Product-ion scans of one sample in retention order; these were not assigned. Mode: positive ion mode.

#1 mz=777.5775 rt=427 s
<peaks>
peak 72.090 60,
peak 220.175 51,
peak 258.145 63,
peak 260.165 266,
peak 261.175 53,
peak 273.198 36,
peak 288.197 112,
peak 289.202 36,
peak 290.174 68,
peak 302.119 40,
peak 355.064 50,
peak 473.022 50,
peak 497.281 40,
peak 515.410 45,
peak 531.186 38,
peak 640.465 33,
peak 713.970 38,
peak 777.568 999
</peaks>

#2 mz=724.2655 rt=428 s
<peaks>
peak 551.322 57,
peak 683.229 177,
peak 684.227 45,
peak 685.235 53,
peak 685.436 999,
peak 686.438 311
</peaks>

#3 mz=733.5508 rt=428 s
<peaks>
peak 98.101 47,
peak 121.103 53,
peak 134.088 45,
peak 260.159 58,
peak 300.183 45,
peak 311.126 60,
peak 321.075 58,
peak 364.190 37,
peak 412.268 32,
peak 422.294 40,
peak 439.187 32,
peak 514.340 38,
peak 551.353 73,
peak 551.548 55,
peak 606.818 57,
peak 688.471 45,
peak 731.539 35,
peak 733.546 999
</peaks>

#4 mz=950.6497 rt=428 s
<peaks>
peak 286.181 999,
peak 287.184 216,
peak 288.197 706,
peak 289.198 150
</peaks>

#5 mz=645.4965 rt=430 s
<peaks>
peak 272.104 25,
peak 289.219 34,
peak 313.141 25,
peak 314.101 25,
peak 527.389 24,
peak 561.412 22,
peak 642.441 21,
peak 643.306 26,
peak 643.496 22,
peak 643.922 28,
peak 645.490 999
</peaks>

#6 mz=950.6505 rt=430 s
<peaks>
peak 286.181 999,
peak 287.184 164,
peak 288.197 601,
peak 289.198 123
</peaks>

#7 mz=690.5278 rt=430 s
<peaks>
peak 196.129 58,
peak 286.181 95,
peak 304.183 77,
peak 538.380 61,
peak 575.408 86,
peak 620.714 129,
peak 685.436 123,
peak 685.949 43,
peak 686.441 455,
peak 687.445 750,
peak 688.443 283,
peak 690.527 999
</peaks>

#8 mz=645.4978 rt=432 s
<peaks>
peak 233.177 25,
peak 304.205 22,
peak 312.160 25,
peak 385.988 38,
peak 395.171 27,
peak 471.124 39,
peak 473.313 27,
peak 487.324 35,
peak 537.388 47,
peak 538.380 24,
peak 601.341 24,
peak 642.166 15,
peak 642.401 38,
peak 642.918 24,
peak 645.489 999
</peaks>

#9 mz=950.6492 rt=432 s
<peaks>
peak 286.181 999,
peak 287.183 186,
peak 288.197 667,
peak 289.198 146
</peaks>

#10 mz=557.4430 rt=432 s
<peaks>
peak 123.118 28,
peak 271.189 27,
peak 282.141 24,
peak 286.181 22,
peak 288.190 44,
peak 302.162 32,
peak 303.172 28,
peak 345.271 35,
peak 415.211 45,
peak 509.378 30,
peak 555.427 32,
peak 557.437 999
</peaks>

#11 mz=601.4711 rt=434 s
<peaks>
peak 273.177 36,
peak 276.199 20,
peak 286.185 69,
peak 296.187 26,
peak 298.165 28,
peak 309.128 23,
peak 314.225 33,
peak 409.271 22,
peak 415.277 20,
peak 421.234 23,
peak 527.476 19,
peak 537.393 14,
peak 597.324 19,
peak 599.445 25,
peak 601.465 999
</peaks>

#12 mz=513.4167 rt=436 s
<peaks>
peak 89.011 29,
peak 143.016 113,
peak 172.123 23,
peak 241.158 32,
peak 260.198 29,
peak 471.104 25,
peak 473.370 22,
peak 511.387 14,
peak 513.415 999
</peaks>

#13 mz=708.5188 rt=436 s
<peaks>
peak 167.085 64,
peak 286.178 72,
peak 287.175 52,
peak 303.195 52,
peak 383.140 106,
peak 410.034 77,
peak 439.201 475,
peak 440.201 188,
peak 441.221 82,
peak 495.266 999,
peak 496.270 230,
peak 551.325 398,
peak 552.341 67,
peak 553.327 148,
peak 607.392 430,
peak 608.402 218,
peak 663.444 121,
peak 665.467 57
</peaks>

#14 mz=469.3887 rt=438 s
<peaks>
peak 172.115 142,
peak 215.107 67,
peak 446.335 57,
peak 451.873 55,
peak 469.389 999
</peaks>

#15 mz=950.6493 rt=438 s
<peaks>
peak 286.181 999,
peak 287.185 230,
peak 288.196 652,
peak 289.198 157
</peaks>

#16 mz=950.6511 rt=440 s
<peaks>
peak 286.182 999,
peak 287.183 180,
peak 288.197 644,
peak 289.199 120
</peaks>

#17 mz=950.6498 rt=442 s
<peaks>
peak 286.182 999,
peak 287.186 205,
peak 288.198 668,
peak 289.198 106
</peaks>

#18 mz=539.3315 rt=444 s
<peaks>
peak 166.007 80,
peak 172.115 86,
peak 198.080 74,
peak 235.051 71,
peak 258.167 68,
peak 270.184 68,
peak 284.169 80,
peak 286.186 250,
peak 287.207 62,
peak 288.202 59,
peak 302.186 62,
peak 333.181 59,
peak 441.210 68,
peak 484.222 83,
peak 497.278 999,
peak 498.300 274,
peak 515.296 74,
peak 537.395 217
</peaks>

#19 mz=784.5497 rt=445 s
<peaks>
peak 122.098 999,
peak 123.102 325,
peak 124.089 175,
peak 140.148 89,
peak 197.041 58,
peak 286.184 68,
peak 307.115 63,
peak 315.221 58,
peak 367.299 68,
peak 439.161 89,
peak 440.208 91,
peak 453.801 79,
peak 496.274 96,
peak 501.371 56,
peak 551.334 81,
peak 607.407 81,
peak 608.391 61,
peak 687.416 58
</peaks>

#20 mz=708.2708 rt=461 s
<peaks>
peak 260.164 58,
peak 299.025 49,
peak 317.034 131,
peak 333.060 49,
peak 383.080 91,
peak 385.082 54,
peak 417.119 59,
peak 433.118 86,
peak 461.071 50,
peak 651.196 147,
peak 652.204 64,
peak 653.199 57,
peak 667.235 999,
peak 668.239 349,
peak 669.231 451,
peak 670.231 100,
peak 671.221 51,
peak 685.243 67
</peaks>

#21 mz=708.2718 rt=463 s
<peaks>
peak 260.162 59,
peak 299.026 119,
peak 317.038 78,
peak 333.056 68,
peak 383.080 85,
peak 415.101 55,
peak 433.117 87,
peak 435.110 78,
peak 651.198 168,
peak 652.196 65,
peak 653.207 71,
peak 667.233 999,
peak 668.237 424,
peak 669.231 671,
peak 670.228 146,
peak 671.202 68,
peak 685.249 89,
peak 687.237 67
</peaks>

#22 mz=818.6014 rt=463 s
<peaks>
peak 260.162 52,
peak 286.179 999,
peak 287.186 138,
peak 288.195 785,
peak 289.196 172
</peaks>

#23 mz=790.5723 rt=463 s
<peaks>
peak 258.151 101,
peak 260.163 999,
peak 261.167 165
</peaks>

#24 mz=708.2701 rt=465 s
<peaks>
peak 317.035 128,
peak 333.056 132,
peak 383.076 93,
peak 385.077 41,
peak 399.093 65,
peak 417.115 57,
peak 433.117 104,
peak 651.201 168,
peak 652.208 51,
peak 653.199 103,
peak 667.233 999,
peak 667.741 55,
peak 668.238 480,
peak 669.229 534,
peak 670.229 130,
peak 685.243 80
</peaks>

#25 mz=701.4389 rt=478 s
<peaks>
peak 164.899 470,
peak 226.960 397,
peak 256.141 352,
peak 258.149 617,
peak 260.168 999,
peak 285.286 279,
peak 288.221 397,
peak 330.948 323,
peak 436.238 279,
peak 461.392 308,
peak 516.885 308,
peak 547.392 294,
peak 677.055 587,
peak 698.956 279
</peaks>

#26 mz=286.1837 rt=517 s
<peaks>
peak 146.056 149,
peak 147.071 178,
peak 148.076 72,
peak 159.067 235,
peak 161.059 56,
peak 175.064 873,
peak 176.071 88,
peak 184.072 95,
peak 186.055 900,
peak 188.073 338,
peak 192.070 77,
peak 198.088 83,
peak 200.102 56,
peak 201.078 149,
peak 202.088 90,
peak 211.152 86,
peak 244.176 70,
peak 286.184 999
</peaks>

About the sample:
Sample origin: Pseudomonas aeruginosa
Mass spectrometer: microTOF LC
Study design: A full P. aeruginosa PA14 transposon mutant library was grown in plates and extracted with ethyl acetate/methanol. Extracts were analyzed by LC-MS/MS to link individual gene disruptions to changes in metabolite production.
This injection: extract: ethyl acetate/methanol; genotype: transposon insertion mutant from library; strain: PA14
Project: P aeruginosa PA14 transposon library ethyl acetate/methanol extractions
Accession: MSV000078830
